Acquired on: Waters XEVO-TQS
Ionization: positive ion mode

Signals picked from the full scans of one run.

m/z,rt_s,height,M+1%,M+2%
515.658,35,1.3e8,-,-
515.722,35,1.3e8,-,-
515.786,35,1.3e8,-,-
515.850,35,1.3e8,-,-
515.978,35,1.3e8,-,-
516.042,35,1.3e8,-,-
516.106,35,1.3e8,-,-
516.170,35,1.3e8,-,-
516.234,35,1.3e8,-,-
516.298,35,1.3e8,-,-
533.645,35,1.3e8,-,-
515.914,35,1.3e8,-,-
516.746,35,1.3e8,-,-
516.682,35,1.3e8,-,-
516.618,35,1.3e8,-,-
516.362,35,1.3e8,-,-
516.554,35,1.3e8,-,-
516.490,35,1.3e8,-,-
516.426,35,1.3e8,-,-
533.709,35,1.3e8,-,-
533.773,35,1.3e8,-,-
533.837,35,1.1e8,-,-
534.093,35,1.1e8,-,-
533.901,35,1.1e8,-,-
534.285,35,1.1e8,-,-
518.218,35,1.1e8,-,-
518.282,35,1.0e8,-,-
534.349,35,1.0e8,-,-
534.157,35,1.0e8,-,-
534.413,35,1.0e8,-,-
534.221,35,1.0e8,-,-
534.477,35,1.0e8,-,-
518.346,35,1.0e8,-,-
518.474,35,9.8e7,-,-
518.410,35,9.8e7,-,-
518.154,35,9.8e7,-,-
533.965,35,9.8e7,-,-
534.029,35,9.7e7,-,-
518.538,35,8.4e7,-,-
534.541,35,8.1e7,-,-
534.605,35,7.2e7,-,-
665.696,35,6.0e7,-,-
665.760,35,4.5e7,-,-
570.643,38,8.8e6,-,-
539.918,38,8.6e6,-,-
325.985,41,9.6e6,-,-
570.387,41,9.1e6,-,-
326.626,44,9.3e6,-,-
488.005,47,8.2e6,-,-
570.067,47,7.3e6,-,-
606.552,54,1.1e7,-,-
583.893,54,1.1e7,-,-
606.296,54,1.1e7,-,-
606.104,54,1.1e7,-,-
628.123,54,1.0e7,-,-
606.232,54,1.0e7,-,-
474.498,54,1.0e7,-,-
562.578,54,1.0e7,-,-
562.513,54,9.4e6,-,-
753.770,54,9.1e6,-,-
628.571,54,9.0e6,-,-
474.434,57,1.1e7,-,-
334.820,57,9.1e6,-,-
359.594,57,8.0e6,-,-
488.325,60,7.7e6,-,-
577.620,60,7.3e6,-,-
606.168,63,1.1e7,-,-
528.524,63,9.6e6,-,-
488.133,63,8.2e6,-,-
460.608,66,8.3e6,-,-
140.201,70,8.3e6,-,-
539.918,70,8.3e6,-,-
540.750,70,7.6e6,-,-
528.716,70,7.1e6,-,-
570.323,73,9.9e6,-,-
334.884,73,7.7e6,-,-
139.945,76,1.0e7,-,-
474.050,76,9.6e6,-,-
528.588,76,9.1e6,-,-
460.480,76,8.8e6,-,-
539.982,76,8.4e6,-,-
540.814,76,8.2e6,-,-
496.390,79,1.0e7,-,-
496.518,79,9.3e6,-,-
496.198,79,9.0e6,-,-
584.917,79,7.7e6,-,-
325.921,89,9.4e6,-,-
430.329,89,9.4e6,-,-
528.460,89,9.3e6,-,-
752.362,89,8.9e6,-,-
430.137,89,7.5e6,-,-
709.477,92,9.4e6,-,-
797.871,92,8.6e6,-,-
666.720,92,7.5e6,-,-
540.046,95,9.8e6,-,-
628.827,95,9.4e6,-,-
140.137,95,9.0e6,-,-
487.941,95,8.8e6,-,-
359.594,95,8.2e6,-,-
608.280,95,7.4e6,-,-
570.131,95,7.1e6,-,-
139.689,95,7.0e6,-,-
445.693,98,9.7e6,-,-
474.050,98,9.5e6,-,-
711.206,98,9.2e6,-,-
473.986,98,8.6e6,-,-
540.750,98,7.8e6,-,-
555.088,98,7.5e6,-,-
562.065,101,9.9e6,-,-
540.494,101,9.6e6,-,-
528.140,101,8.5e6,-,-
326.626,101,8.5e6,-,-
334.820,101,8.3e6,-,-
496.454,104,9.3e6,-,-
539.982,104,9.0e6,-,-
430.201,104,7.5e6,-,-
517.834,108,8.6e6,-,-
540.878,108,8.0e6,-,-
628.571,108,7.0e6,-,-
540.686,111,9.0e6,-,-
539.854,111,9.0e6,-,-
518.026,111,7.8e6,-,-
528.652,111,7.6e6,-,-
578.708,114,7.7e6,-,-
606.552,117,7.8e6,-,-
362.730,120,9.1e6,-,-
539.790,120,8.4e6,-,-
562.642,120,7.6e6,-,-
562.129,123,1.2e7,-,-
562.513,123,9.4e6,-,-
496.198,123,9.2e6,-,-
797.871,127,8.0e6,-,-
496.134,130,8.2e6,-,-
797.807,130,7.7e6,-,-
570.195,130,6.9e6,-,-
473.986,133,9.4e6,-,-
460.031,133,8.8e6,-,-
562.001,133,7.7e6,-,-
518.538,133,7.5e6,-,-
628.635,136,9.8e6,-,-
474.242,136,9.3e6,-,-
711.270,136,9.0e6,-,-
496.582,136,8.0e6,-,-
583.829,136,7.7e6,-,-
408.181,136,7.6e6,-,-
628.827,136,7.2e6,-,-
460.543,139,8.8e6,-,-
496.390,139,7.9e6,-,-
628.059,139,7.2e6,-,-
570.323,139,6.7e6,-,-
584.917,142,8.0e6,-,-
606.168,142,7.9e6,-,-
628.187,146,7.7e6,-,-
561.937,149,9.5e6,-,-
518.026,149,8.2e6,-,-
583.765,152,6.7e6,-,-
606.488,155,8.5e6,-,-
540.622,155,8.1e6,-,-
139.689,155,8.0e6,-,-
496.262,158,8.2e6,-,-
583.893,158,7.6e6,-,-
570.451,158,6.4e6,-,-
325.921,161,8.9e6,-,-
798.639,161,7.8e6,-,-
473.922,161,7.3e6,-,-
570.579,161,6.6e6,-,-
540.878,165,8.3e6,-,-
628.699,165,7.6e6,-,-
140.265,165,7.6e6,-,-
584.789,165,7.2e6,-,-
754.602,165,7.0e6,-,-
533.645,168,9.2e6,-,-
139.625,168,7.7e6,-,-
540.814,168,7.4e6,-,-
628.507,171,8.9e6,-,-
474.050,171,8.2e6,-,-
666.720,171,7.6e6,-,-
460.095,171,6.8e6,-,-
140.009,174,1.1e7,-,-
140.137,174,1.0e7,-,-
139.753,177,1.0e7,-,-
562.449,177,9.6e6,-,-
181.175,177,6.9e6,-,-
583.829,177,6.7e6,-,-
753.706,177,6.2e6,-,-
628.187,180,7.9e6,-,-
528.332,180,7.5e6,-,-
622.682,184,9.5e6,-,-
180.855,184,6.9e6,-,-
326.626,184,6.5e6,-,-
584.853,187,8.0e6,-,-
460.415,187,6.4e6,-,-
140.073,190,9.4e6,-,-
528.268,190,7.9e6,-,-
606.232,190,7.9e6,-,-
496.390,190,7.7e6,-,-
140.201,193,9.1e6,-,-
628.891,193,7.5e6,-,-
528.460,203,6.5e6,-,-
628.827,203,6.1e6,-,-
496.518,206,7.9e6,-,-
540.750,209,7.6e6,-,-
540.046,212,8.3e6,-,-
584.661,212,8.1e6,-,-
305.692,212,7.4e6,-,-
325.985,212,7.0e6,-,-
487.941,212,5.9e6,-,-
606.552,215,7.5e6,-,-
496.134,221,9.6e6,-,-
564.178,221,8.1e6,-,-
460.095,221,7.3e6,-,-
606.424,225,9.3e6,-,-
518.538,225,8.2e6,-,-
608.216,225,7.8e6,-,-
474.050,231,7.5e6,-,-
564.114,231,6.9e6,-,-
628.059,234,7.4e6,-,-
474.178,234,7.1e6,-,-
606.616,234,5.8e6,-,-
564.370,237,7.1e6,-,-
578.836,240,7.2e6,-,-
490.629,240,7.1e6,-,-
528.332,240,6.0e6,-,-
584.725,244,8.2e6,-,-
446.525,244,7.8e6,-,-
628.443,247,8.8e6,-,-
496.262,247,8.0e6,-,-
709.477,247,7.4e6,-,-
578.772,247,7.2e6,-,-
622.746,247,6.8e6,-,-
540.686,247,6.2e6,-,-
539.918,250,8.0e6,-,-
584.085,253,8.4e6,-,-
528.396,253,7.5e6,-,-
474.114,253,7.4e6,-,-
459.967,256,7.0e6,-,-
496.134,259,8.4e6,-,-
474.370,259,7.8e6,-,-
628.123,259,7.0e6,-,-
474.498,259,6.8e6,-,-
518.410,272,9.3e6,-,-
496.326,272,8.8e6,-,-
562.578,272,8.6e6,-,-
606.104,272,7.8e6,-,-
798.703,272,7.0e6,-,-
460.159,272,5.8e6,-,-
474.434,275,1.0e7,-,-
540.686,275,8.1e6,-,-
518.090,275,6.9e6,-,-
650.398,278,6.1e6,-,-
606.232,282,9.0e6,-,-
326.049,282,7.4e6,-,-
561.937,282,7.0e6,-,-
520.138,282,6.5e6,-,-
562.129,285,9.3e6,-,-
578.900,285,7.3e6,-,-
564.242,285,6.5e6,-,-
564.114,285,6.5e6,-,-
711.334,285,6.1e6,-,-
496.070,288,8.2e6,-,-
606.616,288,7.4e6,-,-
496.390,288,7.3e6,-,-
623.067,288,6.5e6,-,-
562.705,288,6.0e6,-,-
606.168,291,7.8e6,-,-
562.065,291,7.3e6,-,-
666.912,291,6.9e6,-,-
496.518,291,6.8e6,-,-
666.976,291,6.3e6,-,-
534.989,297,6.4e6,-,-
534.861,297,6.3e6,-,-
459.967,297,6.1e6,-,-
474.562,301,6.1e6,-,-
305.692,304,5.8e6,-,-
518.154,307,7.5e6,-,-
711.334,307,6.7e6,-,-
539.982,310,8.4e6,-,-
518.410,310,7.9e6,-,-
474.114,310,6.3e6,-,-
326.177,313,8.1e6,-,-
496.262,316,8.3e6,-,-
798.767,316,7.6e6,-,-
584.725,316,7.2e6,-,-
496.454,316,6.7e6,-,-
495.942,316,6.3e6,-,-
606.488,320,8.1e6,-,-
607.960,320,7.3e6,-,-
623.194,326,8.0e6,-,-
583.893,326,7.9e6,-,-
388.464,326,7.3e6,-,-
628.059,326,6.9e6,-,-
326.561,326,6.3e6,-,-
623.131,329,6.8e6,-,-
711.270,332,8.6e6,-,-
583.957,332,8.1e6,-,-
628.123,332,7.8e6,-,-
578.900,332,7.1e6,-,-
579.220,332,6.9e6,-,-
623.323,332,6.6e6,-,-
842.163,332,6.2e6,-,-
754.730,335,5.8e6,-,-
584.469,339,9.8e6,-,-
562.578,339,7.5e6,-,-
666.784,339,7.0e6,-,-
459.903,339,6.3e6,-,-
799.151,339,6.3e6,-,-
520.202,339,5.9e6,-,-
579.092,339,5.8e6,-,-
578.772,342,8.0e6,-,-
578.836,342,7.3e6,-,-
564.306,342,6.8e6,-,-
652.190,342,6.2e6,-,-
579.156,342,6.2e6,-,-
516.042,342,6.2e6,-,-
606.616,345,7.4e6,-,-
564.370,345,7.0e6,-,-
534.797,345,6.1e6,-,-
496.326,348,8.8e6,-,-
326.498,348,7.6e6,-,-
562.642,348,6.6e6,-,-
474.498,351,7.8e6,-,-
534.733,351,7.5e6,-,-
516.234,351,5.9e6,-,-
797.743,354,8.1e6,-,-
539.790,354,7.0e6,-,-
473.986,354,7.0e6,-,-
562.001,354,6.9e6,-,-
490.629,358,9.5e6,-,-
584.021,358,8.9e6,-,-
561.937,358,6.8e6,-,-
401.715,361,6.7e6,-,-
496.390,364,9.1e6,-,-
388.400,364,8.6e6,-,-
607.896,364,8.5e6,-,-
326.305,364,8.1e6,-,-
623.259,364,7.1e6,-,-
608.024,364,7.0e6,-,-
388.464,364,6.5e6,-,-
326.049,364,5.9e6,-,-
608.280,364,5.8e6,-,-
362.730,367,6.5e6,-,-
496.454,367,6.5e6,-,-
666.848,367,6.2e6,-,-
607.960,367,5.9e6,-,-
606.552,370,8.4e6,-,-
622.875,370,7.2e6,-,-
474.050,370,7.0e6,-,-
240.522,370,6.6e6,-,-
628.699,370,6.3e6,-,-
358.121,370,6.1e6,-,-
754.858,370,5.6e6,-,-
666.784,373,7.2e6,-,-
683.874,373,6.7e6,-,-
667.040,373,6.6e6,-,-
334.756,373,5.6e6,-,-
608.216,380,8.3e6,-,-
623.067,380,7.4e6,-,-
628.571,380,7.3e6,-,-
518.538,380,6.1e6,-,-
474.114,383,6.6e6,-,-
628.635,386,7.7e6,-,-
239.818,386,7.1e6,-,-
564.306,386,6.7e6,-,-
513.737,386,6.7e6,-,-
628.187,389,8.1e6,-,-
539.918,389,8.1e6,-,-
540.046,389,7.4e6,-,-
584.853,389,6.4e6,-,-
496.134,389,6.3e6,-,-
711.398,389,6.1e6,-,-
388.208,392,6.9e6,-,-
584.725,392,6.6e6,-,-
622.682,395,1.1e7,-,-
623.131,395,7.1e6,-,-
628.059,399,6.9e6,-,-
474.434,399,6.8e6,-,-
711.206,402,8.7e6,-,-
518.154,402,7.1e6,-,-
652.190,402,6.7e6,-,-
608.088,405,7.0e6,-,-
605.976,405,7.0e6,-,-
798.767,405,6.8e6,-,-
753.642,405,5.8e6,-,-
606.488,408,7.6e6,-,-
606.232,408,7.5e6,-,-
666.912,408,6.5e6,-,-
652.062,408,6.4e6,-,-
797.679,408,6.4e6,-,-
445.629,408,6.1e6,-,-
606.616,408,6.1e6,-,-
564.434,408,5.9e6,-,-
753.770,411,1.1e7,-,-
490.565,411,1.1e7,-,-
797.807,411,9.0e6,-,-
518.474,411,8.5e6,-,-
518.282,411,8.2e6,-,-
606.104,411,8.0e6,-,-
474.306,411,7.7e6,-,-
579.284,411,7.2e6,-,-
326.369,411,6.4e6,-,-
